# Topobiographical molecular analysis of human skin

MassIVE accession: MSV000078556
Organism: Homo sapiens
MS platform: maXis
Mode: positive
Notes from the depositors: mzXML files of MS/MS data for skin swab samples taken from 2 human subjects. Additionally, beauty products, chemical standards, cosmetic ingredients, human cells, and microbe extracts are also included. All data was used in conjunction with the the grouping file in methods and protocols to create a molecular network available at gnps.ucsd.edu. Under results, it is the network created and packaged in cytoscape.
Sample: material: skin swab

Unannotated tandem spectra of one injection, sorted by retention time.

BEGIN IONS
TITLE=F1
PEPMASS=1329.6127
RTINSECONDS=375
155.088 12
167.082 15
171.116 14
195.120 12
245.135 17
247.146 16
249.161 34
261.159 11
283.142 13
297.191 16
337.188 16
407.261 15
467.300 23
589.343 12
707.385 13
708.383 17
909.416 23
969.449 26
970.487 19
1029.461 22
1030.458 13
1089.483 13
1090.485 30
1091.507 13
1149.514 31
1150.505 20
1151.475 12
1209.516 100
1210.537 43
1210.610 16
1269.551 84
1270.553 45
1271.556 20
1325.625 26
1326.612 28
1327.584 23
END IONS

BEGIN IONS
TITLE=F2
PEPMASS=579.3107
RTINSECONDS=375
105.068 6
116.081 8
121.065 6
122.109 7
135.118 6
162.993 6
163.076 6
169.099 6
177.113 8
189.088 8
189.156 6
222.977 6
235.002 6
237.806 6
251.144 7
261.115 8
262.116 14
271.832 7
274.168 6
301.140 100
302.145 16
309.159 6
337.105 19
337.204 13
339.792 6
343.222 6
362.140 7
365.135 9
366.140 14
373.246 6
431.084 6
437.261 6
449.385 6
502.367 8
545.359 6
577.338 13
END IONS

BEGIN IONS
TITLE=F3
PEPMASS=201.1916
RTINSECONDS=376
89.065 13
93.073 12
95.081 14
97.104 13
103.075 100
107.086 16
109.103 25
111.082 12
115.077 11
117.092 38
117.937 16
121.087 18
125.095 13
131.107 34
136.950 12
141.940 14
145.123 14
156.014 12
158.958 11
160.993 13
163.147 21
166.056 14
170.098 12
184.179 11
196.135 14
197.010 12
197.972 12
199.165 12
END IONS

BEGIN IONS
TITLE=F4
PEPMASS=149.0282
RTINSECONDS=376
97.990 12
105.032 24
106.032 15
107.089 16
121.029 100
122.032 14
132.007 16
145.820 14
END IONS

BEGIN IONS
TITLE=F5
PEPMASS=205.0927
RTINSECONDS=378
93.034 9
112.894 10
118.941 8
121.027 7
125.989 16
141.954 8
145.926 8
149.023 100
150.029 16
152.002 12
162.098 8
164.951 8
181.948 5
END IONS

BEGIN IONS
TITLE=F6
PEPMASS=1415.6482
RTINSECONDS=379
127.073 21
143.089 23
206.108 26
208.111 22
219.119 21
221.113 23
233.128 24
273.174 25
344.187 22
443.244 21
493.312 27
494.305 29
553.340 28
613.365 21
673.362 26
794.420 27
795.437 21
875.916 21
916.389 21
1055.461 26
1115.502 25
1116.517 23
1175.519 41
1176.527 47
1235.535 82
1236.541 32
1293.544 29
1295.565 54
1296.589 74
1355.583 100
1356.592 68
1357.596 50
1410.651 33
1411.643 63
1412.653 47
1413.650 35
END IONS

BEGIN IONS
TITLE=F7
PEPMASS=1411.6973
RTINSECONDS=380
143.086 33
155.084 32
217.119 56
219.115 31
220.121 37
221.139 41
223.144 37
235.148 27
237.167 28
247.151 40
284.181 42
289.189 33
309.171 34
324.187 34
351.217 33
353.220 27
393.237 30
434.293 38
493.306 81
553.328 45
613.355 67
614.343 31
673.376 50
733.394 65
794.422 28
913.438 36
1115.519 31
1175.524 32
1235.544 42
1236.539 34
1295.591 84
1296.575 47
1355.586 100
1356.588 51
1357.568 29
1409.646 33
END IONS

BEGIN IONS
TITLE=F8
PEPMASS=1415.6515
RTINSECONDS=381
201.120 27
204.092 29
206.105 44
220.118 26
247.078 27
275.166 33
385.217 28
410.225 27
422.237 26
493.306 71
545.252 26
614.353 28
673.390 27
674.388 29
675.393 41
734.388 30
782.986 27
1055.433 30
1058.481 30
1115.494 32
1175.528 32
1176.513 31
1235.553 68
1236.540 49
1295.553 100
1296.580 33
1297.556 32
1355.582 81
1356.576 84
1357.590 47
1359.628 29
1411.656 44
1412.641 53
1412.705 33
1413.659 60
1414.062 32
END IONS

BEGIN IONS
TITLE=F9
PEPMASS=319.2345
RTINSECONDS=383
101.055 67
152.154 61
158.020 64
171.072 76
171.999 61
185.150 76
239.126 58
251.249 64
265.250 58
274.178 58
303.225 70
317.209 100
END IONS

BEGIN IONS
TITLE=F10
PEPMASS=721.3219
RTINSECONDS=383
104.061 7
105.066 8
119.043 6
119.084 6
131.085 6
173.101 6
201.126 6
221.140 7
261.230 7
263.123 7
343.250 6
353.205 7
363.136 6
365.136 82
366.139 13
367.150 11
369.163 6
379.150 100
379.786 7
380.153 23
381.111 10
415.316 7
419.172 7
427.236 6
470.242 7
507.267 6
511.256 6
541.211 7
569.787 7
571.511 7
605.240 6
633.245 7
639.394 6
687.463 8
705.475 10
712.919 6
END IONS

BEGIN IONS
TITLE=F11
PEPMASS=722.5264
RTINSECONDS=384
121.070 10
129.072 7
132.881 7
133.086 11
135.081 7
146.099 6
153.097 7
167.128 7
177.113 7
189.120 7
198.106 7
199.104 8
201.058 6
297.249 8
335.190 9
348.742 9
365.135 66
366.136 18
369.285 6
379.150 100
380.157 36
380.282 6
381.160 16
382.099 8
423.234 6
425.213 8
487.220 6
496.332 8
500.762 8
507.298 7
550.400 6
568.771 7
705.471 16
719.002 7
719.820 12
720.456 7
END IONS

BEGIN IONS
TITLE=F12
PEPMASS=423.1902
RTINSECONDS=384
81.898 68
125.062 68
125.097 56
161.056 65
163.073 100
163.150 59
168.112 62
171.035 65
172.994 62
175.095 62
177.113 100
179.175 88
183.104 71
189.093 59
199.106 56
215.023 71
233.791 71
240.111 68
245.156 56
271.167 68
289.177 59
299.200 56
306.160 71
319.239 56
331.212 53
335.178 56
341.264 56
353.195 47
371.210 65
387.251 62
402.187 65
408.319 74
421.219 59
END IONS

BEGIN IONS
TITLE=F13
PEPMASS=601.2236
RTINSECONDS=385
93.070 7
105.034 7
133.085 21
150.062 11
161.059 7
177.112 16
183.101 7
210.124 7
223.128 9
232.130 7
239.148 13
243.147 7
252.164 8
261.109 35
262.112 12
271.265 7
275.150 7
276.157 12
277.218 7
305.291 8
309.687 9
318.210 10
319.218 7
337.107 7
339.712 7
345.246 8
353.224 7
365.135 100
366.137 54
371.216 7
379.149 8
411.289 7
483.319 8
593.917 13
594.428 17
596.401 13
END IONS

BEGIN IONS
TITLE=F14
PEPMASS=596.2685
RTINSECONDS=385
99.078 8
105.033 68
106.041 7
121.063 7
142.060 7
148.883 7
149.059 68
150.063 14
163.076 100
164.078 16
164.101 7
172.126 7
173.093 7
173.135 8
177.105 7
181.126 7
189.000 8
193.085 32
194.089 14
215.149 7
259.114 8
296.691 7
296.838 7
337.845 8
341.103 31
342.111 10
365.132 9
367.171 7
369.134 23
399.145 20
457.289 7
509.269 8
532.004 10
543.383 7
593.435 7
593.857 8
END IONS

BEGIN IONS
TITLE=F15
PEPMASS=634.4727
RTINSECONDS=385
92.058 16
96.053 16
133.084 27
147.119 19
159.031 19
160.018 16
166.086 17
199.119 20
221.137 27
253.131 18
254.141 16
272.193 18
291.236 20
297.037 20
297.166 18
297.243 18
307.741 16
315.170 18
319.216 25
337.104 57
339.148 17
339.221 23
365.131 21
366.128 23
373.850 16
379.145 21
390.120 17
476.198 16
553.427 16
557.344 19
558.650 24
601.399 22
617.424 100
618.427 49
619.425 16
626.896 19
END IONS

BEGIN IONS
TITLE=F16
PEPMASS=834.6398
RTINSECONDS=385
98.985 41
117.090 33
120.102 28
123.075 32
133.084 28
142.063 28
160.071 34
199.042 29
207.140 29
221.137 28
263.170 28
277.059 28
291.192 34
373.204 29
381.121 32
437.698 29
519.761 28
530.265 39
531.289 28
543.267 29
544.259 28
598.275 29
607.900 33
613.299 28
631.299 41
638.213 28
639.323 28
671.338 42
673.406 30
683.479 30
797.360 33
803.708 34
815.561 38
817.569 47
817.605 88
832.593 100
END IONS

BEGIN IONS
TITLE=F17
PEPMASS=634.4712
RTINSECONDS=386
107.048 32
113.129 17
117.090 17
129.975 15
133.084 43
135.042 15
163.069 16
163.107 16
165.090 29
177.118 23
181.124 15
201.115 15
207.132 15
209.111 16
210.113 17
217.137 16
227.186 15
237.077 18
245.079 15
247.203 15
291.229 25
295.832 17
320.744 17
335.264 17
337.105 43
348.190 17
355.181 18
365.130 21
472.293 17
510.253 16
516.317 18
544.719 16
599.828 17
617.423 100
618.433 49
631.924 16
END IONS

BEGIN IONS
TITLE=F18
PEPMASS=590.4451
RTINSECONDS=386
91.053 12
113.093 11
114.972 11
117.090 12
119.048 13
133.085 22
135.080 11
145.103 12
151.035 11
155.107 11
163.023 11
165.091 11
167.074 11
175.029 12
178.118 23
191.070 12
211.153 12
221.137 16
224.148 14
247.213 11
255.171 13
265.161 13
298.736 12
335.262 14
338.204 12
379.288 16
410.350 14
437.274 12
447.258 12
454.246 13
513.691 13
546.312 12
555.377 12
572.393 12
573.399 100
574.400 20
END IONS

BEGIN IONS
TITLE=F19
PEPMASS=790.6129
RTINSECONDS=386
121.067 25
141.088 21
143.081 22
211.151 21
219.126 22
221.143 20
243.118 21
245.116 20
249.177 28
261.153 24
271.095 21
283.123 29
286.196 20
299.169 20
315.282 21
323.163 29
372.260 20
384.236 21
434.708 20
505.307 21
560.324 21
573.308 25
581.916 24
601.280 23
603.261 22
638.625 21
671.833 21
764.860 29
771.544 24
773.490 26
773.559 55
774.545 25
774.585 29
787.448 25
787.497 24
788.566 100
END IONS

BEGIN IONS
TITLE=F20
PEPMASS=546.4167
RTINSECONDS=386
87.101 11
91.059 9
93.073 12
99.042 9
116.083 9
121.067 18
133.088 9
137.106 11
177.112 9
192.113 9
209.129 12
219.125 10
221.134 13
235.158 11
262.108 13
265.143 10
295.169 12
306.160 9
328.893 10
337.101 33
344.131 9
385.234 11
399.925 11
403.234 33
404.241 13
428.274 11
440.327 14
450.279 19
467.326 14
509.975 12
510.385 11
516.319 15
529.372 100
530.370 35
531.389 9
544.654 13
END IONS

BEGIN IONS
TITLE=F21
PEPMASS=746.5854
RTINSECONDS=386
133.083 19
147.084 21
160.991 20
163.082 21
175.096 21
177.111 20
195.067 17
195.115 18
199.095 17
206.991 21
209.099 21
211.114 19
221.136 42
223.176 18
232.128 18
265.166 19
283.116 20
327.204 18
349.225 20
363.180 19
371.236 18
383.138 21
383.223 19
403.164 18
404.255 19
447.230 26
508.656 19
515.396 18
525.242 18
587.353 21
633.595 23
719.455 20
728.508 21
729.539 82
730.551 22
744.539 100
END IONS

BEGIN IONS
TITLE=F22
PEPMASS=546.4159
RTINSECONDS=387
103.054 6
121.102 7
131.063 7
133.085 26
134.089 10
135.083 7
145.101 8
147.080 10
147.119 14
155.099 6
159.119 6
175.096 7
177.110 17
178.117 7
191.112 7
209.112 14
211.133 10
221.136 10
233.072 10
247.204 9
291.231 22
317.247 8
335.254 12
337.105 21
359.202 7
403.232 35
450.279 7
467.310 8
469.329 7
500.496 7
501.312 7
516.320 9
527.329 8
529.373 100
530.378 84
531.376 9
END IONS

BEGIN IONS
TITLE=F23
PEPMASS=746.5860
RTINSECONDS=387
121.067 21
133.086 40
168.148 20
177.114 22
187.070 23
196.091 24
207.114 20
210.090 23
232.134 25
277.093 21
283.166 22
299.007 20
315.296 27
315.703 23
331.201 21
337.096 25
343.151 21
347.200 20
365.152 29
389.253 28
391.209 26
406.244 21
430.324 22
452.265 24
453.343 20
513.443 25
561.332 21
577.841 20
578.357 21
581.254 24
582.362 22
725.639 21
729.528 71
730.537 30
731.543 28
744.543 100
END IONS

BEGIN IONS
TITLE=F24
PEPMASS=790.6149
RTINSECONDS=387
113.131 29
117.092 36
133.093 32
153.093 29
170.103 29
177.005 37
177.111 30
209.154 32
221.140 34
233.080 32
247.169 33
303.186 33
305.246 32
311.173 32
316.191 37
320.751 34
349.203 29
354.222 34
358.249 32
475.747 33
479.313 36
479.759 32
486.270 32
573.285 30
574.290 32
603.950 36
609.357 33
612.305 32
662.782 30
728.798 32
773.563 62
773.625 33
774.566 56
775.156 32
787.546 32
788.569 100
END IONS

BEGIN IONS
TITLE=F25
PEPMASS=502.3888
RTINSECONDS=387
105.037 10
105.072 8
131.069 9
133.085 33
147.083 9
149.087 9
163.081 10
183.209 9
190.018 8
201.168 9
217.138 9
232.088 9
239.148 8
261.108 13
267.163 13
287.991 9
289.234 10
289.789 9
291.233 13
297.212 8
335.253 28
353.214 10
359.204 57
391.736 8
393.328 10
406.252 8
407.334 100
408.338 24
414.757 10
420.176 9
424.139 16
424.365 15
425.364 11
485.346 98
486.354 21
487.343 13
END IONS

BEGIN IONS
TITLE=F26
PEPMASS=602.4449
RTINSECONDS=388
102.071 6
106.030 6
125.096 7
133.086 10
177.109 10
213.115 7
233.079 50
234.077 10
261.109 33
262.109 9
279.095 6
319.223 9
346.233 7
365.135 100
366.137 24
367.130 19
377.237 7
381.095 50
382.095 13
383.157 8
393.300 7
402.270 8
409.125 11
428.270 7
479.167 14
508.277 6
531.243 6
585.902 8
593.918 10
596.399 7
598.912 9
599.388 11
600.066 7
600.377 33
600.465 9
600.882 14
END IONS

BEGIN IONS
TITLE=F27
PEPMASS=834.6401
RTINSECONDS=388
98.987 17
118.095 17
122.074 16
133.085 57
161.114 16
167.069 16
169.044 15
183.212 22
221.135 16
227.108 15
241.215 17
244.105 17
279.225 16
347.170 16
369.357 18
372.210 16
397.253 16
401.252 16
429.314 15
437.307 16
489.296 16
534.736 16
565.273 16
605.617 16
629.303 17
655.925 15
674.893 16
695.980 16
739.335 16
756.393 16
759.371 15
789.230 15
817.597 56
818.580 39
832.599 100
832.789 16
END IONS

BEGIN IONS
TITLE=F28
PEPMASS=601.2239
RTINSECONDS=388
105.033 29
133.087 20
163.073 9
166.089 9
175.147 9
177.112 22
219.125 13
221.141 13
233.079 28
239.126 9
261.109 39
271.265 11
276.176 10
279.202 9
298.732 13
303.125 9
315.282 10
316.292 9
318.841 9
319.239 10
342.112 14
363.249 9
365.135 100
366.138 11
371.232 12
381.096 10
397.233 12
494.311 12
505.282 22
585.395 12
589.895 10
593.914 19
594.416 25
594.916 13
596.390 25
596.904 11
END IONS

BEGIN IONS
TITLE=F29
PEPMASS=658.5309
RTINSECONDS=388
105.034 15
114.144 15
123.120 14
133.088 40
134.108 19
149.064 16
159.114 19
177.113 39
179.069 16
271.263 22
288.211 15
295.179 15
297.246 15
309.192 34
312.236 15
315.291 25
320.754 15
321.246 15
353.209 23
355.125 15
361.240 15
363.246 17
365.137 96
366.138 32
391.260 17
441.260 24
453.320 18
459.269 15
479.223 15
494.305 17
621.411 15
639.459 54
641.481 100
642.480 16
643.492 16
656.491 66
END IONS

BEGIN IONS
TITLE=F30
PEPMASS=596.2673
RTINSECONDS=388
105.034 48
106.036 8
109.102 5
133.088 12
149.021 6
149.059 72
150.065 7
163.075 100
164.077 12
177.116 12
193.085 30
194.084 9
210.121 8
221.117 11
254.151 5
257.190 5
287.179 5
298.183 5
341.101 44
342.103 7
344.108 5
353.217 9
369.138 10
390.238 5
399.143 12
419.227 5
459.239 5
472.336 5
481.768 5
494.314 5
504.319 6
571.844 5
579.214 5
587.416 6
593.417 7
593.901 5
END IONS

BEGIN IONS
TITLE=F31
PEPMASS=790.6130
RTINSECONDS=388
111.116 19
133.086 29
141.071 21
149.011 20
173.127 21
177.105 19
197.077 22
205.994 21
227.102 24
240.089 20
241.222 21
303.185 22
315.294 40
381.291 22
397.114 21
441.207 20
443.332 21
450.288 27
467.218 21
517.248 21
517.750 20
536.512 20
566.284 21
584.800 23
618.396 23
634.496 20
681.417 22
710.295 22
724.317 20
729.544 20
771.542 29
773.571 98
774.570 58
775.558 20
787.473 24
788.563 100
END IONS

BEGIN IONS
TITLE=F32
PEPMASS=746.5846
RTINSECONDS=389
121.010 12
131.085 11
133.084 12
182.096 14
197.019 13
199.148 20
209.151 12
221.139 23
223.155 13
265.153 11
294.206 13
309.203 14
316.287 12
320.754 12
339.188 13
365.142 13
392.200 12
393.245 16
399.251 12
419.308 12
435.346 13
485.297 14
485.994 12
553.235 12
592.622 12
596.778 15
607.370 13
703.386 12
705.956 14
727.520 22
729.532 100
730.530 39
743.433 12
744.317 13
744.404 18
744.545 84
END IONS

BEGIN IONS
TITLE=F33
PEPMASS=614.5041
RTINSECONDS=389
105.029 9
128.154 15
133.084 15
168.117 8
177.112 12
178.120 14
179.175 8
221.140 10
227.240 15
241.157 9
263.149 12
265.170 11
269.163 10
271.264 11
284.137 8
295.702 8
309.191 8
315.287 19
319.223 44
337.173 9
353.206 13
361.270 8
415.253 24
434.853 8
486.287 9
516.814 8
524.832 14
582.866 14
583.375 8
595.439 18
596.453 10
597.457 100
598.459 30
599.457 15
607.600 10
612.469 42
END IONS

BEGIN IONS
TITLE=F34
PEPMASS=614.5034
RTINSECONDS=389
97.103 10
113.059 8
129.058 13
133.086 17
134.094 10
163.112 9
177.114 24
178.127 8
183.208 8
209.154 9
219.134 8
221.140 26
247.212 8
253.106 9
261.127 10
262.131 14
265.159 12
266.171 9
301.219 9
315.288 17
337.104 11
353.215 18
375.196 10
383.157 9
415.251 22
445.289 11
494.322 9
595.438 26
596.446 18
597.244 10
597.453 100
598.461 32
599.461 20
604.878 9
611.365 9
612.471 45
END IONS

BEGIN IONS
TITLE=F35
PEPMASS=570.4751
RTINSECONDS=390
97.064 9
133.086 32
134.089 10
177.111 32
188.099 9
189.042 16
199.128 9
206.148 10
220.212 10
221.138 32
227.241 16
233.073 12
243.152 9
251.076 9
265.164 9
271.255 11
283.179 11
285.268 9
314.285 17
315.288 11
329.214 10
342.764 9
371.228 36
393.253 9
406.256 9
438.339 11
534.842 9
538.322 14
551.413 38
552.422 27
553.432 100
554.435 59
555.444 15
564.863 10
567.350 16
568.437 20
END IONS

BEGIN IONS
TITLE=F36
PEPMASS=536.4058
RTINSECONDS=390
102.069 22
133.084 29
161.132 9
177.919 10
179.143 9
209.112 11
257.250 10
267.197 9
287.178 9
289.155 15
320.747 9
343.261 9
377.217 10
407.941 10
436.766 10
437.271 16
439.266 9
446.292 9
447.237 10
457.353 10
501.319 10
527.873 100
528.373 51
528.874 15
529.387 10
530.350 63
530.864 15
534.331 19
534.839 11
END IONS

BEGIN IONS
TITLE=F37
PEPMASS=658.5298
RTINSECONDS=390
127.149 15
132.091 15
133.083 31
160.993 15
163.078 17
173.106 15
177.113 26
184.093 16
193.098 15
218.105 15
219.123 24
221.139 26
271.269 30
291.196 16
295.688 15
317.143 19
321.752 15
328.179 15
341.844 19
357.300 16
364.771 15
365.137 37
415.202 17
459.278 38
460.278 23
471.355 17
480.735 19
506.223 15
509.355 16
597.347 17
639.464 26
640.458 18
641.482 100
642.495 59
643.482 32
656.490 94
END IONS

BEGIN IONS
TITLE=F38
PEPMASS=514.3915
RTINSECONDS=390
102.071 19
117.092 10
133.085 63
177.113 20
233.075 14
320.203 9
320.767 11
333.143 10
333.184 12
343.265 9
406.253 13
415.264 38
437.273 10
481.274 15
505.862 100
506.364 69
506.868 42
507.361 24
508.339 75
508.850 13
509.359 21
511.415 12
511.854 9
512.326 48
512.672 9
512.832 29
END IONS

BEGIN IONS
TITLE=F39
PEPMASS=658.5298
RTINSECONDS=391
105.066 12
121.102 12
125.131 12
131.079 12
133.087 40
143.088 11
168.081 12
175.102 19
177.107 29
206.020 12
227.235 15
252.167 12
271.262 21
283.171 12
309.196 18
320.758 12
327.199 15
342.764 12
355.226 20
365.134 19
380.864 13
383.150 14
459.090 13
459.283 20
460.297 12
479.297 12
538.342 12
546.772 13
568.838 18
639.472 29
640.467 17
641.482 100
642.484 67
643.489 19
656.493 73
656.924 13
END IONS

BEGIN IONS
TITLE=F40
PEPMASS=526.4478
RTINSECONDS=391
105.985 8
111.118 6
114.142 8
117.069 7
133.088 36
143.111 6
144.072 7
146.094 8
155.099 7
177.112 37
178.118 9
199.126 18
221.137 16
227.236 7
236.156 8
240.125 7
243.150 7
261.176 6
265.166 13
271.266 13
278.153 6
309.192 10
315.284 17
323.227 6
327.202 39
328.198 18
428.258 14
428.783 7
494.298 12
507.383 19
508.385 26
509.403 100
510.406 62
511.408 8
520.877 6
524.419 19
END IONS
